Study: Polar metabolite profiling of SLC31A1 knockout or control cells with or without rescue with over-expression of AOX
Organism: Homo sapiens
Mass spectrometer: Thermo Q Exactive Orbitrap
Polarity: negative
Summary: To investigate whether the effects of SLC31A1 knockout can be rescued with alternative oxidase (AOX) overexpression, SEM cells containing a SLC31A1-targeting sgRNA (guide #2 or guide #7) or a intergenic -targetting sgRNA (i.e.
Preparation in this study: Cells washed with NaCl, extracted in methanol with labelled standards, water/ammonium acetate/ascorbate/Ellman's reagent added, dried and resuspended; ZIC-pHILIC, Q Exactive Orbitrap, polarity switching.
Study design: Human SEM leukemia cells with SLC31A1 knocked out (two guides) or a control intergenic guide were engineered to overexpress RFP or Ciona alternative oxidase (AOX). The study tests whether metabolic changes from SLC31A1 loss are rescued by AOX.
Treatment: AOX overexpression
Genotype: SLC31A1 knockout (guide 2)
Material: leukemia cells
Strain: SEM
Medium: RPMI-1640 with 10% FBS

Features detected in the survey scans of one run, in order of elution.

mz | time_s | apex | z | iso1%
353.008 | 478 | 1.9e5 | - | -
326.073 | 478 | 1.9e5 | - | -
353.037 | 478 | 1.7e5 | - | -
339.058 | 478 | 1.5e5 | - | -
274.055 | 478 | 1.4e5 | - | -
154.015 | 479 | 8.9e5 | - | -
226.013 | 479 | 8.8e5 | - | -
158.993 | 479 | 3.7e5 | - | -
228.009 | 479 | 3.5e5 | - | -
343.052 | 479 | 3.2e5 | - | -
315.057 | 479 | 1.9e5 | - | -
325.060 | 479 | 1.5e5 | - | -
247.027 | 479 | 1.3e5 | - | -
279.176 | 479 | 1.2e5 | - | -
149.045 | 481 | 6.2e5 | - | -
305.016 | 481 | 1.9e5 | 1 | 7
315.034 | 481 | 1.8e5 | - | -
302.052 | 481 | 1.4e5 | - | -
248.078 | 481 | 1.4e5 | - | -
237.062 | 481 | 1.4e5 | - | -
365.054 | 482 | 1.3e6 | 1 | 13
214.997 | 482 | 1.0e6 | - | -
210.983 | 482 | 6.9e5 | - | -
351.094 | 482 | 4.5e5 | 1 | 5
371.047 | 482 | 3.8e5 | - | -
246.047 | 482 | 3.6e5 | - | -
311.052 | 482 | 2.8e5 | - | -
515.089 | 482 | 2.0e5 | - | -
312.066 | 482 | 2.0e5 | - | -
228.000 | 482 | 2.0e5 | - | -
374.081 | 482 | 1.9e5 | - | -
230.067 | 482 | 1.9e5 | - | -
433.063 | 482 | 1.8e5 | - | -
333.083 | 482 | 1.7e5 | - | -
375.058 | 482 | 1.6e5 | - | -
276.072 | 482 | 1.3e5 | - | -
405.029 | 483 | 8.2e4 | - | -
383.047 | 484 | 1.5e6 | 1 | 13
391.033 | 484 | 1.5e6 | - | -
249.025 | 484 | 1.5e6 | - | -
118.051 | 484 | 1.2e6 | - | -
85.029 | 484 | 1.0e6 | - | -
130.023 | 484 | 9.7e5 | - | -
288.041 | 484 | 5.4e5 | - | -
86.001 | 484 | 3.8e5 | - | -
196.986 | 484 | 3.5e5 | - | -
285.026 | 484 | 3.4e5 | - | -
216.993 | 484 | 2.6e5 | - | -
364.058 | 484 | 2.3e5 | - | -
382.063 | 484 | 2.3e5 | - | -
314.026 | 484 | 2.2e5 | - | -
316.037 | 484 | 2.1e5 | - | -
441.036 | 484 | 1.8e5 | - | -
497.025 | 484 | 1.7e5 | - | -
359.022 | 484 | 1.3e5 | - | -
274.076 | 484 | 1.2e5 | - | -
404.044 | 485 | 9.4e4 | - | -
362.041 | 485 | 8.4e5 | - | -
345.028 | 485 | 4.8e5 | 1 | 7
124.988 | 485 | 3.5e5 | - | -
275.013 | 485 | 2.8e5 | - | -
313.019 | 485 | 2.8e5 | - | -
403.062 | 485 | 2.5e5 | - | -
262.057 | 485 | 2.1e5 | - | -
187.025 | 485 | 2.0e5 | - | -
437.105 | 485 | 2.0e5 | - | -
286.029 | 485 | 1.4e5 | - | -
404.088 | 485 | 1.3e5 | - | -
245.078 | 485 | 1.2e5 | - | -
255.015 | 485 | 1.2e5 | - | -
291.084 | 486 | 1.1e6 | 1 | 18
140.983 | 487 | 8.6e5 | - | -
235.046 | 487 | 8.3e5 | 1 | 17
353.054 | 487 | 4.1e5 | - | -
323.079 | 487 | 3.8e5 | - | -
390.036 | 487 | 3.4e5 | - | -
299.022 | 487 | 2.9e5 | - | -
379.070 | 487 | 2.7e5 | - | -
351.075 | 487 | 2.2e5 | - | -
379.033 | 487 | 2.1e5 | - | -
395.064 | 487 | 2.1e5 | - | -
325.079 | 487 | 1.9e5 | - | -
312.066 | 487 | 1.8e5 | - | -
333.063 | 487 | 1.8e5 | - | -
409.044 | 487 | 1.7e5 | - | -
222.992 | 487 | 1.6e5 | - | -
350.042 | 487 | 1.5e5 | - | -
405.087 | 487 | 1.5e5 | - | -
392.037 | 487 | 1.4e5 | - | -
358.016 | 487 | 1.3e5 | - | -
578.950 | 487 | 1.2e5 | - | -
246.034 | 487 | 1.2e5 | - | -
469.083 | 487 | 1.2e5 | - | -
286.920 | 487 | 1.1e5 | - | -
336.058 | 488 | 1.1e6 | - | -
317.033 | 488 | 8.0e5 | - | -
145.025 | 488 | 7.1e5 | - | -
83.014 | 488 | 5.3e5 | - | -
334.059 | 488 | 4.2e5 | - | -
358.040 | 488 | 3.4e5 | - | -
362.053 | 488 | 2.8e5 | - | -
172.025 | 488 | 2.7e5 | - | -
375.999 | 488 | 2.4e5 | - | -
250.029 | 488 | 1.9e5 | - | -
331.029 | 488 | 1.8e5 | - | -
326.073 | 488 | 1.8e5 | - | -
322.048 | 488 | 1.6e5 | - | -
309.083 | 488 | 1.5e5 | - | -
323.008 | 488 | 1.4e5 | - | -
546.959 | 488 | 1.4e5 | - | -
283.045 | 488 | 1.3e5 | - | -
344.030 | 488 | 1.3e5 | - | -
283.068 | 488 | 1.2e5 | - | -
439.072 | 488 | 1.2e5 | - | -
381.031 | 488 | 1.1e5 | - | -
453.090 | 488 | 1.1e5 | - | -
290.069 | 488 | 1.1e5 | - | -
343.068 | 488 | 1.0e5 | - | -
370.063 | 488 | 9.9e4 | - | -
378.037 | 488 | 9.8e4 | - | -
373.078 | 490 | 8.8e5 | - | -
323.043 | 490 | 6.1e5 | - | -
145.034 | 490 | 5.1e5 | - | -
148.994 | 490 | 4.4e5 | - | -
100.040 | 490 | 4.2e5 | - | -
174.013 | 490 | 2.2e5 | - | -
325.042 | 490 | 1.7e5 | - | -
319.079 | 490 | 1.6e5 | - | -
307.034 | 490 | 1.4e5 | - | -
407.064 | 490 | 1.3e5 | - | -
305.033 | 490 | 1.3e5 | - | -
366.970 | 490 | 1.2e5 | - | -
329.052 | 490 | 1.0e5 | - | -
318.066 | 490 | 1.0e5 | - | -
401.085 | 490 | 9.9e4 | - | -
242.177 | 490 | 9.8e4 | - | -
382.965 | 490 | 9.6e4 | - | -
332.032 | 490 | 9.5e4 | - | -
135.073 | 491 | 2.4e5 | - | -
246.023 | 491 | 1.9e5 | - | -
162.041 | 491 | 1.8e5 | - | -
365.073 | 491 | 1.5e5 | 1 | 31
222.992 | 491 | 1.4e5 | - | -
230.987 | 491 | 1.1e5 | - | -
393.048 | 491 | 8.2e4 | - | -
359.044 | 491 | 7.3e4 | - | -
144.968 | 493 | 1.5e6 | - | -
139.985 | 493 | 1.1e6 | - | -
229.036 | 493 | 2.0e5 | - | -
86.025 | 493 | 1.8e5 | - | -
323.008 | 493 | 1.2e5 | - | -
279.037 | 493 | 1.1e5 | - | -
241.035 | 493 | 1.1e5 | - | -
250.065 | 493 | 8.2e4 | - | -
318.035 | 493 | 8.2e4 | - | -
506.981 | 493 | 8.2e4 | - | -
238.979 | 493 | 8.1e4 | - | -
378.998 | 493 | 7.6e4 | - | -
333.028 | 493 | 7.5e4 | - | -
330.062 | 493 | 7.2e4 | - | -
305.052 | 494 | 1.1e6 | - | -
201.041 | 494 | 7.0e5 | - | -
232.055 | 494 | 4.1e5 | - | -
253.057 | 494 | 4.0e5 | - | -
351.038 | 494 | 3.5e5 | - | -
363.093 | 494 | 2.6e5 | - | -
381.049 | 494 | 2.4e5 | - | -
153.031 | 494 | 2.2e5 | - | -
291.052 | 494 | 1.7e5 | - | -
162.969 | 494 | 1.7e5 | - | -
233.056 | 494 | 1.5e5 | - | -
431.064 | 494 | 1.4e5 | - | -
112.999 | 494 | 1.3e5 | - | -
380.066 | 494 | 1.0e5 | - | -
290.088 | 494 | 1.0e5 | - | -
491.104 | 494 | 9.6e4 | - | -
377.054 | 494 | 9.2e4 | - | -
335.028 | 494 | 8.5e4 | - | -
507.984 | 494 | 8.3e4 | - | -
432.082 | 494 | 7.9e4 | - | -
277.038 | 494 | 7.7e4 | - | -
285.039 | 494 | 6.8e4 | - | -
563.950 | 495 | 6.9e4 | - | -
151.004 | 496 | 8.2e5 | - | -
165.020 | 496 | 4.5e5 | - | -
163.017 | 496 | 3.1e5 | - | -
141.019 | 496 | 3.0e5 | - | -
273.073 | 496 | 2.6e5 | - | -
311.052 | 496 | 1.3e5 | - | -
369.013 | 496 | 1.3e5 | - | -
350.976 | 496 | 9.1e4 | - | -
247.995 | 496 | 9.1e4 | - | -
495.079 | 496 | 8.5e4 | - | -
299.041 | 496 | 6.8e4 | - | -
145.032 | 497 | 3.3e5 | - | -
123.009 | 497 | 2.9e5 | - | -
135.037 | 497 | 2.4e5 | - | -
267.072 | 497 | 2.2e5 | - | -
166.999 | 497 | 1.6e5 | - | -
166.054 | 497 | 1.5e5 | - | -
213.041 | 497 | 1.4e5 | - | -
138.986 | 497 | 1.4e5 | - | -
307.067 | 497 | 1.2e5 | - | -
321.028 | 497 | 1.2e5 | - | -
418.996 | 497 | 1.2e5 | - | -
141.030 | 497 | 1.0e5 | - | -
361.041 | 497 | 9.8e4 | - | -
359.063 | 497 | 8.6e4 | - | -
494.084 | 497 | 7.7e4 | - | -
280.029 | 497 | 7.4e4 | - | -
408.086 | 497 | 7.1e4 | - | -
294.055 | 497 | 7.1e4 | - | -
201.052 | 499 | 5.3e5 | - | -
135.071 | 499 | 3.0e5 | - | -
179.020 | 499 | 2.6e5 | - | -
264.073 | 499 | 2.6e5 | - | -
201.982 | 499 | 2.5e5 | - | -
467.084 | 499 | 2.1e5 | - | -
173.046 | 499 | 1.7e5 | - | -
350.055 | 499 | 1.6e5 | - | -
170.018 | 499 | 1.3e5 | - | -
163.080 | 499 | 1.2e5 | - | -
463.110 | 499 | 1.2e5 | - | -
242.177 | 499 | 1.1e5 | - | -
125.007 | 499 | 1.1e5 | - | -
405.085 | 499 | 1.1e5 | - | -
375.075 | 499 | 1.1e5 | - | -
421.079 | 499 | 1.0e5 | - | -
150.002 | 499 | 9.9e4 | - | -
239.004 | 499 | 9.7e4 | - | -
406.070 | 499 | 9.5e4 | - | -
293.176 | 499 | 9.4e4 | - | -
323.009 | 499 | 8.1e4 | - | -
363.075 | 499 | 7.9e4 | - | -
303.050 | 499 | 7.7e4 | - | -
230.986 | 499 | 7.4e4 | - | -
393.093 | 499 | 6.7e4 | - | -
258.062 | 499 | 6.7e4 | - | -
325.067 | 500 | 7.3e4 | - | -
91.022 | 500 | 4.2e5 | - | -
125.024 | 500 | 3.4e5 | - | -
155.035 | 500 | 2.9e5 | - | -
114.020 | 500 | 2.1e5 | - | -
114.056 | 500 | 1.8e5 | - | -
423.079 | 500 | 1.8e5 | - | -
111.020 | 500 | 1.7e5 | - | -
279.072 | 500 | 1.7e5 | - | -
135.039 | 500 | 1.4e5 | - | -
263.089 | 500 | 1.3e5 | - | -
96.977 | 500 | 1.3e5 | - | -
227.202 | 500 | 1.1e5 | - | -
112.040 | 500 | 9.5e4 | - | -
377.053 | 500 | 9.5e4 | - | -
251.077 | 500 | 9.1e4 | - | -
382.984 | 500 | 7.4e4 | - | -
366.970 | 500 | 7.1e4 | - | -
117.019 | 502 | 1.3e6 | - | -
164.989 | 502 | 2.5e5 | - | -
233.030 | 502 | 2.2e5 | - | -
122.991 | 502 | 2.1e5 | - | -
183.000 | 502 | 1.8e5 | - | -
593.101 | 502 | 1.8e5 | 1 | 19
199.991 | 502 | 1.4e5 | - | -
144.002 | 502 | 1.3e5 | - | -
199.171 | 502 | 1.3e5 | - | -
185.009 | 502 | 1.3e5 | - | -
115.076 | 502 | 1.3e5 | - | -
171.139 | 502 | 1.2e5 | - | -
123.056 | 502 | 1.0e5 | - | -
489.088 | 502 | 9.3e4 | - | -
274.001 | 502 | 8.6e4 | - | -
322.980 | 502 | 8.4e4 | - | -
350.976 | 502 | 7.8e4 | - | -
371.020 | 503 | 5.4e5 | - | -
231.062 | 503 | 4.6e5 | 1 | 12
120.999 | 503 | 2.5e5 | - | -
143.035 | 503 | 1.8e5 | - | -
211.002 | 503 | 1.7e5 | - | -
411.098 | 503 | 1.4e5 | - | -
250.065 | 503 | 8.7e4 | - | -
275.014 | 503 | 7.2e4 | - | -
273.061 | 503 | 7.0e4 | - | -
229.997 | 503 | 6.9e4 | - | -
237.062 | 505 | 9.7e5 | 1 | 10
234.062 | 505 | 3.3e5 | - | -
137.024 | 505 | 2.5e5 | - | -
126.020 | 505 | 1.8e5 | - | -
343.034 | 505 | 1.5e5 | - | -
228.010 | 505 | 1.4e5 | - | -
348.057 | 505 | 1.4e5 | - | -
289.057 | 505 | 1.3e5 | - | -
372.023 | 505 | 1.2e5 | - | -
325.067 | 505 | 1.1e5 | - | -
380.065 | 505 | 9.0e4 | - | -
319.067 | 505 | 8.5e4 | - | -
256.046 | 505 | 7.6e4 | - | -
115.040 | 506 | 2.3e5 | - | -
233.067 | 506 | 2.1e5 | - | -
256.237 | 506 | 2.1e5 | - | -
86.025 | 506 | 1.7e5 | - | -
367.089 | 506 | 1.4e5 | - | -
262.057 | 506 | 1.4e5 | - | -
116.983 | 506 | 1.1e5 | - | -
353.090 | 506 | 1.1e5 | - | -
276.988 | 506 | 9.9e4 | - | -
238.979 | 506 | 9.7e4 | - | -
356.056 | 506 | 8.7e4 | - | -
290.100 | 506 | 7.9e4 | - | -
369.085 | 507 | 3.4e5 | - | -
368.090 | 507 | 8.9e4 | - | -
168.013 | 508 | 8.9e5 | - | -
336.064 | 508 | 8.0e5 | - | -
312.066 | 508 | 4.2e5 | - | -
196.055 | 508 | 2.6e5 | - | -
123.061 | 508 | 2.4e5 | - | -
329.073 | 508 | 2.3e5 | - | -
402.014 | 508 | 1.6e5 | - | -
355.034 | 508 | 1.4e5 | - | -
317.051 | 508 | 1.4e5 | - | -
221.067 | 508 | 1.3e5 | - | -
294.084 | 508 | 1.1e5 | - | -
395.046 | 508 | 1.0e5 | - | -
259.985 | 508 | 9.6e4 | - | -
495.079 | 508 | 8.6e4 | - | -
497.096 | 508 | 7.7e4 | - | -
519.102 | 508 | 7.7e4 | - | -
353.071 | 509 | 4.3e5 | - | -
339.118 | 509 | 7.5e4 | - | -
203.020 | 509 | 1.4e6 | - | -
155.001 | 509 | 1.1e6 | - | -
144.969 | 509 | 5.1e5 | - | -
331.088 | 509 | 4.3e5 | 1 | 18
373.045 | 509 | 2.5e5 | 1 | 7
269.014 | 509 | 2.3e5 | - | -
255.992 | 509 | 2.1e5 | - | -
108.004 | 509 | 1.9e5 | - | -
212.002 | 509 | 1.6e5 | - | -
149.046 | 509 | 1.5e5 | - | -
325.042 | 509 | 1.2e5 | - | -
378.067 | 509 | 1.0e5 | - | -
393.068 | 509 | 9.2e4 | 1 | 18
301.057 | 509 | 8.8e4 | - | -
280.984 | 509 | 8.6e4 | - | -
397.100 | 509 | 7.9e4 | - | -
130.051 | 511 | 1.6e6 | - | -
291.072 | 511 | 7.9e5 | - | -
383.064 | 511 | 4.4e5 | - | -
193.035 | 511 | 3.1e5 | - | -
74.025 | 511 | 3.0e5 | - | -
110.025 | 511 | 2.6e5 | - | -
345.068 | 511 | 2.1e5 | - | -
221.031 | 511 | 1.9e5 | - | -
222.999 | 511 | 1.6e5 | - | -
226.018 | 511 | 1.6e5 | - | -
189.041 | 511 | 1.5e5 | - | -
157.087 | 511 | 1.4e5 | - | -
277.145 | 511 | 1.3e5 | - | -
185.082 | 511 | 1.2e5 | - | -
345.084 | 511 | 1.1e5 | - | -
293.069 | 511 | 1.1e5 | - | -
513.089 | 511 | 1.0e5 | - | -
375.057 | 511 | 1.0e5 | - | -
159.030 | 511 | 1.0e5 | - | -
238.065 | 511 | 9.7e4 | - | -
451.092 | 511 | 9.6e4 | - | -
139.051 | 511 | 9.5e4 | - | -
545.081 | 511 | 8.7e4 | - | -
445.100 | 511 | 8.3e4 | - | -
229.997 | 511 | 7.6e4 | - | -
382.083 | 511 | 7.2e4 | - | -
390.037 | 511 | 7.2e4 | - | -
371.063 | 511 | 7.0e4 | - | -
333.046 | 512 | 3.2e5 | - | -
357.068 | 512 | 5.4e5 | 1 | 21
364.057 | 512 | 5.2e5 | - | -
106.996 | 512 | 4.6e5 | - | -
165.020 | 512 | 4.5e5 | - | -
165.062 | 512 | 2.6e5 | - | -
114.020 | 512 | 1.9e5 | - | -
145.024 | 512 | 1.7e5 | - | -
129.056 | 512 | 1.6e5 | - | -
379.051 | 512 | 1.4e5 | - | -
183.007 | 512 | 1.0e5 | - | -
313.067 | 512 | 1.0e5 | - | -
377.035 | 512 | 9.8e4 | - | -
487.095 | 512 | 9.7e4 | - | -
146.024 | 512 | 9.2e4 | - | -
230.986 | 512 | 8.4e4 | - | -
420.068 | 512 | 7.8e4 | - | -
369.046 | 512 | 7.5e4 | - | -
251.077 | 512 | 7.5e4 | - | -
271.045 | 512 | 7.0e4 | - | -
163.074 | 514 | 6.6e5 | - | -
122.025 | 514 | 3.5e5 | - | -
154.062 | 514 | 3.3e5 | - | -
98.025 | 514 | 2.7e5 | - | -
319.031 | 514 | 2.0e5 | - | -
228.000 | 514 | 1.9e5 | - | -
219.071 | 514 | 1.3e5 | - | -
380.091 | 514 | 1.2e5 | - | -
